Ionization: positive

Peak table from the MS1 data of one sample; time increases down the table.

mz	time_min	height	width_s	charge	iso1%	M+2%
130.053	0.98	5.8e1	3	-	-	-
519.017	0.99	2.5e1	3	-	-	-
457.043	0.99	1.2e1	4	-	-	-
495.014	1.00	5.6e1	3	-	-	-
111.030	1.01	1.7e1	5	-	-	-
104.110	1.01	3.1e1	5	-	-	-
363.017	1.02	1.6e1	4	-	-	-
568.018	1.02	1.1e1	4	-	-	-
215.026	1.04	3.1e1	5	-	-	-
102.054	1.05	1.2e1	9	-	-	-
593.021	1.06	1.2e1	3	-	-	-
199.009	1.06	8.1e0	3	-	-	-
476.161	1.07	2.1e1	4	-	-	-
210.950	1.09	9.1e0	4	-	-	-
321.964	1.10	7.7e1	5	-	-	-
157.017	1.10	7.4e1	10	-	-	-
543.118	1.10	2.8e1	5	-	-	-
277.034	1.12	6.9e1	6	-	-	-
130.053	1.12	3.3e1	5	-	-	-
275.992	1.12	2.8e1	4	-	-	-
671.016	1.12	6.1e0	5	-	-	-
116.070	1.12	1.4e1	5	-	-	-
175.017	1.13	2.0e1	6	-	-	-
163.050	1.13	8.1e0	4	-	-	-
149.066	1.13	7.1e0	5	-	-	-
531.116	1.17	4.9e0	6	-	-	-
383.065	1.18	3.3e1	6	-	-	-
215.010	1.18	6.3e1	5	-	-	-
120.074	1.18	9.1e0	5	-	-	-
271.979	1.19	1.7e1	3	-	-	-
436.026	1.19	9.1e0	5	-	-	-
406.993	1.20	1.4e1	3	-	-	-
172.973	1.22	6.1e0	3	-	-	-
130.974	1.23	3.3e1	3	-	-	-
234.944	1.23	5.2e0	6	-	-	-
128.965	1.24	1.8e1	7	-	-	-
351.009	1.24	4.1e0	3	-	-	-
114.969	1.25	1.5e1	4	-	-	-
115.043	1.25	1.3e1	2	-	-	-
133.058	1.27	1.5e1	4	-	-	-
186.970	1.27	1.4e1	3	-	-	-
297.077	1.27	1.2e1	3	-	-	-
139.961	1.28	8.1e0	5	-	-	-
139.024	1.29	2.2e1	3	-	-	-
169.991	1.29	1.3e1	4	-	-	-
397.043	1.29	1.2e1	5	-	-	-
102.098	1.30	7.1e0	6	-	-	-
101.036	1.31	1.1e1	4	-	-	-
114.973	1.33	1.5e1	4	-	-	-
323.064	1.33	8.1e0	4	-	-	-
209.053	1.34	2.5e1	3	-	-	-
149.954	1.34	9.1e0	4	-	-	-
381.088	1.34	6.8e1	4	-	-	-
185.945	1.34	9.7e0	2	-	-	-
227.019	1.36	8.2e1	3	-	-	-
143.968	1.36	1.7e1	3	-	-	-
461.950	1.36	1.1e1	4	-	-	-
148.065	1.37	3.5e1	9	-	-	-
125.023	1.37	1.7e1	4	-	-	-
111.027	1.38	2.1e1	5	-	-	-
143.962	1.39	2.0e1	5	-	-	-
158.967	1.44	6.5e1	4	-	-	-
151.059	1.44	7.1e0	4	-	-	-
130.968	1.45	3.5e1	8	-	-	-
113.968	1.45	1.7e1	6	-	-	-
664.120	1.47	6.9e1	2	-	-	-
123.062	1.47	3.2e1	3	-	-	-
542.075	1.47	3.0e1	4	-	-	-
464.011	1.47	2.7e1	3	-	-	-
338.093	1.48	4.7e1	5	-	-	-
421.013	1.48	2.8e1	3	-	-	-
143.038	1.49	7.8e1	3	-	-	-
216.018	1.51	3.4e1	3	-	-	-
229.162	1.51	5.8e1	4	-	-	-
111.009	1.51	4.4e1	3	-	-	-
335.950	1.52	5.9e1	4	-	-	-
158.007	1.56	1.0e1	5	-	-	-
256.128	1.57	2.5e1	3	-	-	-
133.057	1.57	3.0e0	4	-	-	-
147.076	1.58	8.1e0	5	-	-	-
185.975	1.58	6.1e0	6	-	-	-
120.067	1.58	4.1e0	5	-	-	-
229.153	1.59	2.4e1	3	-	-	-
130.053	1.61	4.0e1	4	-	-	-
287.968	1.61	1.3e1	4	-	-	-
130.971	1.63	5.1e1	7	-	-	-
182.080	1.64	4.6e1	3	-	-	-
227.047	1.65	4.1e0	6	-	-	-
114.066	1.66	1.0e1	4	-	-	-
166.070	1.68	3.8e1	3	-	-	-
186.963	1.68	2.7e1	4	-	-	-
121.071	1.68	2.1e1	4	-	-	-
147.950	1.68	4.1e0	4	-	-	-
301.995	1.69	4.1e0	3	-	-	-
107.962	1.70	5.1e0	7	-	-	-
130.007	1.71	6.2e0	6	-	-	-
124.952	1.73	4.1e0	4	-	-	-
111.030	1.74	2.8e1	9	-	-	-
101.041	1.75	1.2e1	3	-	-	-
238.925	1.75	7.3e0	4	-	-	-
